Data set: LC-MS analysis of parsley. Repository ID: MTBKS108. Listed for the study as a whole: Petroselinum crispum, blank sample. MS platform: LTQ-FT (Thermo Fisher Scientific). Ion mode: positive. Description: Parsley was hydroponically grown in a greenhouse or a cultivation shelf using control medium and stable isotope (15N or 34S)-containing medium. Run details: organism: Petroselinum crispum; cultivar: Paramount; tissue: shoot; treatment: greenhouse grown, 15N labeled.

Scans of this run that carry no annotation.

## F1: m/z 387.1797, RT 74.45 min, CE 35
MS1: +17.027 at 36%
118.910, 27
126.918, 32
145.096, 7
209.215, 8
233.124, 13
233.913, 7
255.050, 7
263.117, 43
265.062, 42
281.065, 100
283.129, 14
310.962, 11
314.369, 31
326.361, 7
327.320, 16
341.368, 40
343.099, 11
351.132, 18
355.226, 41
368.421, 20
369.314, 79
378.059, 12

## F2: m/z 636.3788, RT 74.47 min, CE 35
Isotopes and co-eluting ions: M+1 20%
190.938, 47
207.074, 50
219.056, 39
234.915, 78
236.906, 21
251.088, 79
263.022, 24
278.968, 57
294.865, 26
307.179, 10
308.963, 10
322.993, 100
338.965, 17
350.981, 19
366.875, 51
411.050, 16
412.908, 21
528.925, 13
578.591, 10
600.551, 73
601.179, 26
618.443, 10

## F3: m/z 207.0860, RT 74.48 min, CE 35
68.933, 8
88.966, 19
108.909, 4
111.009, 8
128.934, 30
133.053, 35
145.031, 32
146.886, 21
149.076, 6
150.963, 89
160.989, 8
165.013, 8
175.011, 5
176.048, 11
176.981, 12
179.016, 10
189.003, 100
192.071, 5

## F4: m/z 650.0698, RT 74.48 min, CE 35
188.218, 16
239.096, 23
271.113, 34
393.394, 16
408.350, 15
411.322, 28
419.131, 23
432.156, 17
446.133, 15
459.356, 52
464.506, 20
475.182, 19
478.714, 18
501.425, 28
570.240, 24
573.880, 28
593.235, 22
613.266, 32
614.620, 28
631.360, 100
632.550, 57
640.923, 23

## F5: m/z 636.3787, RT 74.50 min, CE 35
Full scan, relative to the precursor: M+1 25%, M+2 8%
191.061, 49
207.024, 74
219.030, 51
234.988, 78
251.138, 92
263.014, 62
278.976, 47
294.862, 20
307.024, 27
309.025, 9
322.995, 100
338.789, 29
350.433, 10
367.064, 65
394.829, 20
410.920, 33
412.729, 18
528.893, 9
599.722, 8
600.542, 83
601.206, 18
617.969, 10

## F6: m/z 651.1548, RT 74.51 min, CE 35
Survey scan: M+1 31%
271.089, 100
433.071, 8
519.140, 69
565.093, 5

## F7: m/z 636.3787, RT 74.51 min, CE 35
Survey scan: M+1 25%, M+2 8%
190.928, 34
218.896, 33
220.042, 27
234.889, 41
235.911, 42
250.960, 42
252.052, 68
263.099, 44
263.887, 22
278.940, 64
295.874, 24
301.059, 25
323.106, 75
324.074, 45
351.249, 24
352.198, 20
366.929, 64
368.027, 89
395.832, 26
601.453, 52
602.085, 100
619.550, 23

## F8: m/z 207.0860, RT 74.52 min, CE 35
68.915, 6
88.907, 14
110.999, 7
128.986, 26
133.084, 39
145.039, 23
146.942, 22
149.085, 4
150.939, 77
161.037, 7
165.084, 6
176.204, 14
177.074, 6
179.054, 15
189.084, 100

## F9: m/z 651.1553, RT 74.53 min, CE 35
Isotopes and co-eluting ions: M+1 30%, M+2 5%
271.034, 100
433.038, 5
518.556, 5
519.156, 63
565.099, 6

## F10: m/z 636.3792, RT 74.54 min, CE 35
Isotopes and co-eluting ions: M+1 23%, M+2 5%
190.970, 57
207.112, 48
207.977, 32
220.006, 32
235.065, 59
236.063, 35
251.111, 100
252.155, 74
263.006, 38
264.122, 79
279.155, 34
279.935, 25
300.947, 35
322.954, 65
323.973, 64
367.036, 52
367.926, 64
395.657, 31
411.067, 29
504.972, 34
600.860, 43
601.846, 90

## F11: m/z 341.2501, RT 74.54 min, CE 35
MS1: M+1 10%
247.279, 5
323.188, 100

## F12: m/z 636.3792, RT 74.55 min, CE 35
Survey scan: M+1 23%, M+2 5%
209.096, 31
219.161, 24
221.190, 34
234.911, 49
251.075, 16
252.968, 38
265.114, 24
280.326, 21
290.935, 17
323.053, 50
324.041, 25
325.029, 51
339.928, 19
366.965, 19
369.136, 30
412.930, 21
458.914, 16
551.871, 16
600.964, 23
602.344, 100
603.152, 41
620.846, 25
